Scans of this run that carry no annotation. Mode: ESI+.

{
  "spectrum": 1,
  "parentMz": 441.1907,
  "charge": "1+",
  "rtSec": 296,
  "mz": [95.0860, 107.0495, 107.0862, 109.1014, 121.1015, 133.1013, 135.1171, 147.1166, 151.0394, 165.0186, 166.0214, 179.0346, 183.0294, 191.0337, 195.0289, 223.0962, 231.0659, 249.0768, 285.0754, 301.0716, 313.0724, 385.1277],
  "ab": [9, 22, 7, 9, 7, 6, 7, 5, 7, 100, 5, 5, 49, 8, 13, 7, 26, 55, 16, 8, 16, 15]
}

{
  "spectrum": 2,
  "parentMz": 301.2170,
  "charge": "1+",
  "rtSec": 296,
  "mz": [95.0863, 107.0860, 109.1017, 119.0859, 121.1015, 133.1012, 135.1169, 145.1013, 147.1171, 159.1170, 171.1172, 185.1329, 199.1487, 227.1430, 231.1387, 241.1586, 245.1538, 255.2110, 258.1617, 259.1692, 283.2066, 301.2157],
  "ab": [26, 16, 31, 21, 21, 17, 26, 19, 9, 19, 17, 23, 18, 17, 16, 13, 22, 51, 100, 26, 29, 68]
}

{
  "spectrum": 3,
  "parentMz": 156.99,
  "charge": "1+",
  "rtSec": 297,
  "mz": [74.9380, 78.9974, 92.9484, 97.0078, 106.9921, 115.9641, 125.0025, 133.9745],
  "ab": [31, 4, 11, 8, 20, 100, 27, 21]
}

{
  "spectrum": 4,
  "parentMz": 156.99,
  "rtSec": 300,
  "mz": [74.9380, 78.9975, 92.9484, 97.0079, 106.9922, 115.9642, 125.0025, 133.9745],
  "ab": [29, 3, 11, 8, 19, 100, 26, 21]
}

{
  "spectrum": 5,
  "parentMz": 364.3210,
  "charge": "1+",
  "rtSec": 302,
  "mz": [86.0605, 88.0761, 91.0546, 102.0916, 118.0863, 242.2474, 254.2478, 256.2633, 257.2662, 272.2581, 364.3209],
  "ab": [3, 8, 100, 6, 5, 13, 4, 55, 4, 35, 27]
}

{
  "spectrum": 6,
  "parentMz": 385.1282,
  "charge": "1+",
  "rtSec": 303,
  "mz": [63.9825, 123.0441, 124.0475, 135.0440, 139.0388, 151.0388, 153.0546, 177.0180, 191.0338, 195.0287, 196.0321, 207.0286, 207.1014, 229.0495, 233.0805, 251.0910, 255.0645, 283.0597, 311.0546, 329.0655],
  "ab": [4, 100, 4, 3, 12, 24, 5, 25, 10, 70, 3, 20, 14, 4, 42, 11, 3, 36, 16, 6]
}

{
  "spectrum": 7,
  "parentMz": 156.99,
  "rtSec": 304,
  "mz": [74.9381, 78.9975, 92.9484, 97.0079, 106.9922, 115.9642, 125.0026, 133.9746],
  "ab": [31, 3, 10, 7, 17, 100, 23, 21]
}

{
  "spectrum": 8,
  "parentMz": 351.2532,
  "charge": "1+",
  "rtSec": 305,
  "mz": [67.0548, 79.0547, 81.0704, 91.0545, 93.0703, 95.0859, 105.0701, 107.0858, 109.1015, 119.0857, 121.1014, 131.0853, 133.1012, 135.1169, 145.1011, 147.1168, 149.1322, 159.1166, 161.1325, 171.1171, 173.1326, 259.2056],
  "ab": [57, 50, 69, 37, 78, 68, 60, 75, 29, 82, 71, 29, 92, 65, 40, 100, 38, 49, 68, 37, 26, 100]
}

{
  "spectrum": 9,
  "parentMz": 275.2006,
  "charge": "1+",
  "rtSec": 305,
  "mz": [55.0548, 67.0550, 69.0705, 79.0547, 81.0704, 91.0546, 93.0702, 95.0860, 105.0702, 107.0858, 109.1015, 117.0700, 119.0857, 121.1013, 131.0857, 133.1011, 145.1015, 147.1167, 159.1170, 161.1323, 173.1324, 275.2010],
  "ab": [23, 30, 34, 28, 55, 46, 31, 35, 79, 29, 16, 19, 72, 18, 28, 100, 32, 68, 31, 16, 20, 97]
}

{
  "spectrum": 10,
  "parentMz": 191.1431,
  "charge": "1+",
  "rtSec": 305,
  "mz": [67.0548, 71.0497, 81.0704, 85.0653, 93.0702, 95.0860, 105.0702, 105.9631, 107.0858, 109.1014, 121.1012, 131.0857, 133.1012, 135.0805, 135.1168, 145.1011, 147.1165, 149.1324, 158.1089, 163.0276, 173.1325, 191.1430],
  "ab": [22, 24, 15, 21, 19, 18, 30, 13, 96, 100, 29, 48, 47, 17, 15, 20, 36, 26, 16, 16, 43, 70]
}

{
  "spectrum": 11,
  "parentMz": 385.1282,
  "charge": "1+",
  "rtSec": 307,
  "mz": [85.0653, 123.0442, 135.0805, 137.0597, 139.0390, 151.0391, 165.0182, 177.0180, 189.0186, 191.0339, 195.0288, 203.0341, 207.0288, 231.0650, 233.0807, 249.0755, 250.0794, 267.0862, 283.0598, 313.0706, 329.0653, 385.1277],
  "ab": [5, 45, 10, 11, 6, 8, 11, 32, 9, 10, 100, 6, 10, 58, 17, 77, 6, 12, 12, 14, 13, 13]
}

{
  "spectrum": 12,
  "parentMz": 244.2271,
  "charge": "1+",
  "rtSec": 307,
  "mz": [57.0706, 62.0607, 71.0861, 81.0703, 83.0859, 85.1016, 95.0860, 109.1014, 210.8850, 226.2167, 227.2002],
  "ab": [16, 100, 9, 4, 3, 8, 10, 4, 4, 6, 11]
}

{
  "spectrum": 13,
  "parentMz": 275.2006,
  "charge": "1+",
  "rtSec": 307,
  "mz": [55.0549, 67.0548, 69.0704, 79.0547, 81.0703, 83.0496, 91.0546, 93.0702, 95.0858, 105.0701, 107.0857, 109.0651, 119.0857, 121.0649, 121.1013, 131.0854, 133.1012, 145.1011, 147.1167, 149.0959, 159.1167, 275.2003],
  "ab": [29, 36, 31, 30, 53, 33, 35, 55, 51, 69, 49, 33, 54, 29, 38, 48, 70, 41, 74, 24, 33, 100]
}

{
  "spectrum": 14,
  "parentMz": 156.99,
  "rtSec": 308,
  "mz": [74.9380, 78.9974, 92.9484, 97.0079, 106.9921, 115.9642, 125.0025, 133.9745],
  "ab": [31, 3, 10, 7, 18, 100, 23, 19]
}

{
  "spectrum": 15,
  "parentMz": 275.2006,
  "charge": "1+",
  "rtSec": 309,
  "mz": [55.0549, 67.0547, 69.0704, 79.0547, 81.0703, 83.0496, 91.0545, 93.0702, 95.0859, 105.0701, 107.0858, 109.0650, 119.0856, 121.0648, 121.1012, 131.0856, 133.1011, 145.1010, 147.1167, 159.1165, 257.1894, 275.2002],
  "ab": [22, 23, 22, 19, 41, 21, 32, 35, 36, 56, 32, 28, 41, 19, 24, 34, 58, 31, 60, 25, 18, 100]
}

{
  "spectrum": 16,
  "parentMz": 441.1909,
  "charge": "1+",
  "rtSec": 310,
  "mz": [81.0702, 123.0442, 137.0596, 165.0180, 177.0179, 189.0179, 191.0335, 195.0286, 203.0340, 231.0650, 232.0681, 249.0756, 250.0787, 267.0865, 313.0703, 314.0733, 367.1168, 385.1279, 386.1305],
  "ab": [3, 4, 7, 5, 15, 5, 3, 20, 4, 44, 3, 100, 9, 11, 39, 5, 4, 37, 6]
}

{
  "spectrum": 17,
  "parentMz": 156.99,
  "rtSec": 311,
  "mz": [74.9380, 92.9484, 97.0079, 106.9921, 115.9641, 125.0025, 133.9745],
  "ab": [31, 11, 7, 16, 100, 22, 21]
}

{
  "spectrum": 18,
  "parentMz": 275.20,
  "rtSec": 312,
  "mz": [55.0549, 67.0548, 69.0704, 79.0547, 81.0703, 91.0546, 93.0702, 95.0859, 105.0701, 107.0856, 109.1014, 119.0858, 121.1012, 131.0854, 133.1012, 145.1010, 147.1167, 149.0960, 159.1166, 161.1326, 173.1325, 275.2007],
  "ab": [30, 26, 32, 31, 49, 47, 60, 35, 99, 50, 32, 74, 37, 31, 86, 40, 98, 28, 38, 26, 26, 100]
}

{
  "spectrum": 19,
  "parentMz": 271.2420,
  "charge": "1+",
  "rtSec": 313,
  "mz": [81.0703, 95.0858, 107.0856, 109.1013, 119.0856, 121.1012, 123.1167, 133.1012, 135.1167, 145.1010, 147.1166, 149.1323, 159.1165, 161.1323, 173.1320, 175.1480, 187.1481, 189.1636, 201.1635, 215.1791, 229.1947, 271.2416],
  "ab": [36, 43, 24, 40, 29, 40, 30, 20, 19, 18, 27, 22, 20, 35, 17, 29, 22, 23, 31, 27, 17, 100]
}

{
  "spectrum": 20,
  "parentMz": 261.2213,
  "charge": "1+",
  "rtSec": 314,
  "mz": [67.0548, 69.0705, 79.0547, 81.0704, 93.0703, 95.0859, 105.0702, 107.0858, 109.1013, 119.0856, 121.1013, 133.1011, 135.1168, 145.1012, 147.1168, 149.1325, 159.1168, 161.1322, 163.1481, 173.1324, 243.2104, 261.2208],
  "ab": [51, 22, 54, 72, 100, 71, 22, 92, 37, 36, 91, 31, 84, 26, 35, 63, 26, 28, 53, 26, 54, 72]
}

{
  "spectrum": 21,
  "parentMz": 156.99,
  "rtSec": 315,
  "mz": [74.9381, 92.9485, 97.0079, 106.9922, 115.9642, 125.0026, 133.9746],
  "ab": [31, 10, 7, 16, 100, 21, 21]
}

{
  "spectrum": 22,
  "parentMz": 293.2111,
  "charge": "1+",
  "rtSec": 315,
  "mz": [55.0548, 69.0704, 79.0547, 81.0704, 83.0859, 85.1015, 91.0546, 93.0701, 95.0494, 95.0859, 105.0702, 107.0856, 119.0856, 121.1010, 133.1016, 145.1013, 149.0963, 163.1116, 165.1272, 181.1219, 275.2002, 293.2105],
  "ab": [25, 23, 32, 57, 27, 27, 29, 36, 68, 48, 34, 36, 37, 29, 23, 27, 25, 34, 100, 24, 25, 32]
}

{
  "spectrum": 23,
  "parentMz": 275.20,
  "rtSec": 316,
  "mz": [55.0549, 67.0548, 69.0704, 79.0547, 81.0704, 83.0860, 91.0545, 93.0701, 95.0858, 105.0701, 107.0856, 109.1013, 119.0857, 121.1011, 131.0856, 133.1012, 135.1168, 145.1012, 147.1167, 159.1167, 161.1328, 275.2003],
  "ab": [27, 33, 31, 14, 47, 25, 53, 39, 38, 81, 45, 30, 71, 31, 33, 100, 13, 30, 71, 29, 24, 80]
}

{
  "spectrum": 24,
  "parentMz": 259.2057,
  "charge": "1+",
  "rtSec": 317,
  "mz": [81.0705, 91.0545, 95.0861, 105.0702, 107.0858, 117.0699, 119.0858, 129.0701, 131.0853, 133.1012, 143.0856, 145.1011, 147.1168, 157.1006, 159.1167, 161.1324, 171.1168, 173.1323, 185.1323, 199.1481, 241.1948, 259.2054],
  "ab": [20, 21, 19, 58, 17, 48, 54, 19, 43, 74, 29, 50, 50, 23, 100, 27, 43, 72, 47, 33, 25, 50]
}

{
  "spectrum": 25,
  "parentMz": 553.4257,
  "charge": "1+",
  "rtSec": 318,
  "mz": [67.0548, 69.0704, 81.0704, 93.0702, 95.0859, 105.0702, 107.0859, 109.1015, 119.0856, 121.1012, 131.0855, 133.1012, 145.1010, 147.1170, 157.1009, 159.1166, 171.1165, 173.1324, 183.1170, 185.1323, 199.1480, 553.4252],
  "ab": [76, 41, 87, 43, 100, 39, 53, 57, 57, 41, 51, 58, 72, 41, 53, 62, 65, 52, 42, 47, 44, 53]
}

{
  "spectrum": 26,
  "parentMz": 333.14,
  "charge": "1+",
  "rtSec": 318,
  "mz": [131.0002, 140.9845, 143.0002, 154.9998, 157.0155, 167.0002, 169.0156, 170.9954, 174.9899, 177.0203, 181.0154, 183.0313, 185.0108, 189.0054, 191.0365, 197.0103, 199.0261, 201.0049, 203.0210, 209.0106, 215.0208, 315.1624],
  "ab": [32, 22, 21, 25, 22, 19, 29, 20, 79, 28, 22, 22, 40, 100, 22, 16, 35, 21, 25, 16, 24, 68]
}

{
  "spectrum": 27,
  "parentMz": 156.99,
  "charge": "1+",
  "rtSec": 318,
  "mz": [74.9381, 92.9485, 97.0079, 106.9922, 115.9643, 125.0026, 133.9746],
  "ab": [30, 11, 6, 14, 100, 20, 21]
}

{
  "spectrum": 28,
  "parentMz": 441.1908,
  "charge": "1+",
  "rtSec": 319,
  "mz": [123.0440, 137.0596, 163.0390, 177.0177, 195.0289, 231.0651, 232.0688, 249.0756, 250.0797, 267.0862, 295.0594, 313.0706, 314.0740, 367.1170, 385.1280, 386.1314],
  "ab": [4, 18, 4, 10, 32, 46, 4, 80, 6, 16, 4, 100, 12, 18, 49, 4]
}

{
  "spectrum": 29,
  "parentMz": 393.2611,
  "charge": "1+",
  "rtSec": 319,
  "mz": [63.9882, 63.9919, 98.0967, 182.1537, 311.1172, 393.2601],
  "ab": [15, 6, 100, 19, 53, 28]
}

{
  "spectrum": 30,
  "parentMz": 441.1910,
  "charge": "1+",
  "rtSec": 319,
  "mz": [95.0858, 123.0443, 137.0596, 163.0391, 177.0176, 195.0287, 196.0320, 231.0650, 232.0685, 249.0756, 250.0789, 267.0862, 268.0891, 295.0597, 313.0703, 314.0739, 315.0765, 367.1171, 368.1200, 385.1282, 386.1314],
  "ab": [3, 4, 19, 4, 14, 41, 7, 57, 15, 87, 22, 19, 5, 5, 100, 35, 4, 18, 8, 42, 22]
}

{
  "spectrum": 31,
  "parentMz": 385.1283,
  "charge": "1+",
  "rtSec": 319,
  "mz": [123.0441, 135.0803, 137.0596, 163.0387, 165.0181, 177.0180, 189.0180, 189.0546, 195.0287, 196.0319, 203.0333, 207.0288, 231.0650, 232.0683, 249.0756, 250.0793, 267.0862, 295.0602, 313.0704, 314.0751],
  "ab": [7, 9, 27, 4, 4, 29, 7, 5, 100, 5, 4, 3, 74, 6, 72, 4, 15, 5, 38, 3]
}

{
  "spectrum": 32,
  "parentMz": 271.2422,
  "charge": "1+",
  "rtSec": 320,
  "mz": [81.0704, 93.0702, 95.0859, 107.0859, 109.1014, 119.0857, 121.1013, 123.1169, 133.1011, 135.1168, 147.1167, 149.1324, 159.1168, 161.1324, 163.1483, 175.1482, 187.1482, 189.1637, 201.1637, 215.1792, 229.1951, 271.2418],
  "ab": [29, 18, 39, 26, 38, 25, 47, 29, 14, 29, 23, 25, 19, 32, 15, 31, 17, 24, 27, 25, 14, 100]
}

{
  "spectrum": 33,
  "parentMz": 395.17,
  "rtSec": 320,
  "mz": [98.0967, 182.1539, 294.0905, 311.1169, 312.1192],
  "ab": [100, 16, 3, 52, 4]
}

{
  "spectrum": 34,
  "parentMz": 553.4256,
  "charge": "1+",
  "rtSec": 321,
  "mz": [55.0549, 67.0549, 69.0705, 81.0704, 93.0703, 95.0859, 107.0858, 109.1014, 119.0856, 121.1016, 131.0855, 133.1011, 135.1169, 145.1013, 157.1011, 159.1167, 171.1166, 173.1322, 183.1168, 185.1325, 199.1483, 553.4235],
  "ab": [35, 60, 50, 84, 45, 100, 52, 56, 53, 31, 48, 49, 30, 49, 48, 52, 62, 45, 37, 51, 36, 37]
}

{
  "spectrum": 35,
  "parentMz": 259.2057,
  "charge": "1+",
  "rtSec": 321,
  "mz": [58.0658, 81.0704, 91.0546, 95.0859, 105.0703, 117.0701, 119.0856, 129.0695, 131.0854, 133.1012, 143.0854, 145.1011, 147.1168, 157.1011, 159.1167, 161.1325, 171.1166, 173.1324, 185.1325, 199.1481, 241.1953, 259.2055],
  "ab": [28, 19, 18, 21, 47, 38, 55, 21, 44, 63, 31, 73, 57, 22, 100, 26, 36, 66, 40, 27, 22, 65]
}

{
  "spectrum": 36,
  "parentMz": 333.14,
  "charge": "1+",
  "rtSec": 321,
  "mz": [131.0001, 140.9843, 143.0002, 155.0004, 157.0159, 167.0001, 169.0160, 170.9949, 174.9900, 177.0205, 181.0155, 183.0309, 185.0109, 189.0056, 191.0361, 195.0318, 199.0259, 201.0055, 203.0208, 209.0109, 215.0203, 315.1628],
  "ab": [34, 24, 25, 18, 21, 20, 29, 19, 77, 28, 21, 18, 48, 100, 19, 17, 30, 25, 30, 17, 21, 59]
}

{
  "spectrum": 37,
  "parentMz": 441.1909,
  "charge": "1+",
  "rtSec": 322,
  "mz": [137.0597, 163.0394, 177.0177, 195.0289, 231.0651, 232.0680, 249.0757, 250.0792, 267.0865, 295.0616, 313.0706, 314.0743, 367.1177, 385.1283, 386.1303],
  "ab": [15, 4, 15, 29, 61, 5, 85, 6, 14, 4, 100, 10, 21, 53, 5]
}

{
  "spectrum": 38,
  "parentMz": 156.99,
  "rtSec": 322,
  "mz": [74.9381, 92.9485, 97.0079, 106.9922, 115.9643, 125.0027, 133.9747],
  "ab": [32, 11, 6, 15, 100, 19, 21]
}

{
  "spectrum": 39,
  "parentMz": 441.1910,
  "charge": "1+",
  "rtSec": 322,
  "mz": [137.0596, 163.0388, 177.0177, 195.0287, 196.0317, 231.0650, 232.0680, 249.0754, 250.0789, 267.0859, 268.0902, 295.0594, 313.0702, 314.0737, 367.1175, 368.1212, 385.1276, 386.1307],
  "ab": [18, 4, 13, 40, 8, 56, 15, 82, 23, 19, 5, 4, 100, 39, 15, 10, 40, 20]
}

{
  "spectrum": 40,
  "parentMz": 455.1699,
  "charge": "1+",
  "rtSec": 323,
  "mz": [327.0496, 328.0528, 381.0966, 382.0999, 399.1071, 400.1101],
  "ab": [100, 11, 21, 3, 35, 4]
}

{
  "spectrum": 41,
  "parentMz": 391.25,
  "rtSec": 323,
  "mz": [57.0705, 71.0861, 149.0232, 391.2453],
  "ab": [12, 12, 100, 16]
}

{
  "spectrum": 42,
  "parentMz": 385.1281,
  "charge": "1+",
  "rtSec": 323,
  "mz": [123.0440, 135.0804, 137.0596, 163.0388, 165.0184, 177.0179, 189.0178, 189.0541, 195.0286, 196.0324, 207.0280, 231.0648, 232.0674, 249.0754, 250.0789, 267.0858, 295.0597, 313.0701, 314.0730],
  "ab": [8, 8, 27, 4, 3, 27, 6, 5, 100, 4, 4, 72, 4, 74, 4, 15, 6, 37, 3]
}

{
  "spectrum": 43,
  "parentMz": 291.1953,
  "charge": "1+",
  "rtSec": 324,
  "mz": [55.0549, 63.9516, 67.0548, 79.0546, 81.0703, 91.0547, 93.0700, 95.0858, 97.1014, 105.0700, 107.0861, 109.1013, 117.0700, 119.0857, 125.0959, 131.0854, 143.0852, 145.1007, 147.0802, 249.1848, 273.1834, 291.1950],
  "ab": [46, 64, 41, 37, 73, 52, 41, 24, 44, 29, 31, 23, 23, 85, 27, 43, 24, 36, 53, 100, 21, 19]
}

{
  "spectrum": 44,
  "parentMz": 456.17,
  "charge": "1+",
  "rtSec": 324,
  "mz": [327.0496, 328.0529, 381.0965, 382.0999, 399.1070, 400.1106],
  "ab": [100, 27, 21, 7, 28, 13]
}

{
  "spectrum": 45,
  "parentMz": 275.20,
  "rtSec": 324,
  "mz": [55.0548, 67.0548, 69.0704, 79.0546, 81.0703, 91.0545, 93.0702, 95.0858, 105.0699, 107.0857, 109.1013, 119.0855, 121.1012, 131.0854, 133.1011, 135.1164, 145.1009, 147.1166, 159.1170, 161.1316, 257.1903, 275.2006],
  "ab": [19, 24, 22, 17, 48, 50, 32, 29, 82, 32, 25, 81, 23, 21, 100, 17, 24, 73, 21, 23, 20, 84]
}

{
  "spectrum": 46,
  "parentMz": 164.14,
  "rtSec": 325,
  "mz": [64.0307, 72.9376, 90.9481, 99.9483, 107.0858, 113.9639, 119.0857, 131.9742, 137.0597, 147.0803, 164.1432],
  "ab": [5, 16, 7, 2, 3, 65, 3, 17, 4, 2, 100]
}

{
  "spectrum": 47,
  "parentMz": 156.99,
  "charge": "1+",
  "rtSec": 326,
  "mz": [74.9381, 92.9484, 97.0079, 106.9922, 115.9642, 125.0026, 133.9746],
  "ab": [32, 10, 6, 16, 100, 21, 21]
}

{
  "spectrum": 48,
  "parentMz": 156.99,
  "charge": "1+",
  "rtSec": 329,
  "mz": [74.9380, 92.9484, 97.0078, 106.9921, 115.9641, 125.0025, 133.9745],
  "ab": [32, 11, 5, 13, 100, 17, 21]
}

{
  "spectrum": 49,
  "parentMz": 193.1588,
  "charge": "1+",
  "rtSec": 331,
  "mz": [69.0704, 71.0497, 81.0703, 85.0651, 93.0703, 95.0494, 95.0858, 97.1016, 105.0701, 107.0858, 109.0650, 109.1013, 111.1170, 119.0856, 121.1013, 123.0806, 123.1169, 133.1012, 135.1168, 137.0960, 175.1480, 193.1586],
  "ab": [40, 29, 21, 17, 28, 31, 31, 13, 15, 39, 81, 26, 21, 35, 13, 12, 34, 32, 73, 26, 76, 100]
}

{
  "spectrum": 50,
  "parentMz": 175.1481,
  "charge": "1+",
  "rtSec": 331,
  "mz": [55.0549, 69.0704, 81.0704, 83.0859, 91.0546, 93.0703, 95.0858, 105.0701, 107.0858, 119.0856, 133.1011, 133.9299, 134.1044, 147.1165, 151.9405, 175.1480],
  "ab": [6, 11, 17, 3, 3, 6, 11, 19, 9, 59, 56, 9, 4, 15, 10, 100]
}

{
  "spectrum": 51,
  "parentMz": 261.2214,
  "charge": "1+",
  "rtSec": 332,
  "mz": [79.0549, 81.0703, 93.0701, 95.0859, 105.0700, 107.0857, 109.1013, 119.0857, 121.1012, 133.1013, 135.1167, 145.1013, 147.1168, 149.1326, 159.1165, 161.1328, 173.1325, 175.1479, 187.1484, 203.1790, 243.2096, 261.2210],
  "ab": [26, 45, 58, 75, 39, 75, 39, 57, 100, 33, 71, 31, 48, 26, 33, 40, 42, 58, 40, 48, 55, 41]
}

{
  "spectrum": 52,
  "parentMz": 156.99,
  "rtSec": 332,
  "mz": [74.9380, 92.9484, 97.0079, 106.9921, 115.9642, 125.0025, 133.9745],
  "ab": [31, 10, 5, 12, 100, 15, 20]
}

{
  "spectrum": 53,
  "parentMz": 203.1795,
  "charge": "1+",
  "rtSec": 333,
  "mz": [67.0547, 69.0705, 81.0704, 84.9601, 93.0701, 95.0858, 102.9701, 105.0700, 107.0857, 109.1014, 116.9518, 119.0855, 121.1014, 123.1168, 133.1013, 145.1005, 147.1168, 161.1321, 162.9736, 175.1484, 180.9840, 203.1795],
  "ab": [6, 10, 30, 40, 12, 76, 4, 32, 38, 58, 10, 56, 22, 12, 51, 5, 67, 32, 5, 13, 10, 100]
}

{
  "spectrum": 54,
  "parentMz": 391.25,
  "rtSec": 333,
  "mz": [57.0706, 71.0861, 149.0232, 391.2449],
  "ab": [12, 14, 100, 13]
}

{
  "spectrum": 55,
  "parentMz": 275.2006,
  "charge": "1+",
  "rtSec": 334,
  "mz": [55.0550, 67.0548, 69.0704, 79.0547, 81.0703, 83.0859, 91.0546, 93.0702, 95.0859, 105.0701, 107.0859, 109.1014, 119.0856, 121.1014, 131.0856, 133.1011, 145.1010, 147.1166, 149.0959, 159.1168, 161.1320, 275.2002],
  "ab": [47, 42, 32, 34, 49, 58, 55, 51, 48, 84, 53, 33, 88, 31, 30, 100, 42, 79, 70, 33, 23, 93]
}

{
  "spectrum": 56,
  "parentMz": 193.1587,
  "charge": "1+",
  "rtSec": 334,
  "mz": [69.0704, 71.0497, 81.0704, 85.0652, 93.0702, 95.0495, 95.0858, 97.1015, 105.0698, 107.0858, 109.0650, 109.1012, 119.0856, 121.1011, 123.1168, 133.1011, 135.1168, 137.0958, 149.1320, 151.1112, 175.1479, 193.1585],
  "ab": [26, 17, 16, 17, 24, 28, 23, 14, 10, 36, 100, 21, 30, 11, 30, 31, 58, 20, 12, 10, 54, 69]
}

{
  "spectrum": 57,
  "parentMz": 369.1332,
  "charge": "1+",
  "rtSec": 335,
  "mz": [123.0441, 137.0596, 177.0180, 195.0287, 196.0322, 233.0806, 251.0910, 295.0600, 313.0703],
  "ab": [5, 20, 36, 100, 4, 43, 10, 4, 18]
}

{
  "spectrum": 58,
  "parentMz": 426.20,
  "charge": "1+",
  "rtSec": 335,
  "mz": [123.0440, 137.0596, 138.0628, 177.0179, 178.0212, 195.0287, 196.0321, 203.0336, 233.0806, 234.0840, 251.0911, 252.0942, 295.0598, 313.0703, 314.0737, 369.1329, 370.1364],
  "ab": [7, 38, 5, 40, 6, 99, 14, 4, 90, 22, 17, 4, 9, 100, 35, 8, 4]
}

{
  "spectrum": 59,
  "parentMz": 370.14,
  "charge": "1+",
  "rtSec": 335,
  "mz": [123.0441, 137.0596, 177.0180, 178.0213, 195.0286, 196.0320, 233.0805, 234.0839, 251.0910, 313.0703, 314.0736],
  "ab": [5, 20, 38, 5, 100, 14, 38, 8, 8, 14, 4]
}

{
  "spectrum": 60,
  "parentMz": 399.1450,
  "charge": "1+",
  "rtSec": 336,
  "mz": [207.0295, 208.0330, 225.0400, 263.0926, 343.0824],
  "ab": [100, 6, 50, 5, 17]
}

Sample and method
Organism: Euphorbiaceae
Mass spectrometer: Q-Exactive Plus
Preparation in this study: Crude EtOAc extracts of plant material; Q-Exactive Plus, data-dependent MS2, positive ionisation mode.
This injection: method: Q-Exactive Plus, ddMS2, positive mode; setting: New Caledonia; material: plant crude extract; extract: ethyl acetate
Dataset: New Caledonian Euphorbiaceae part1
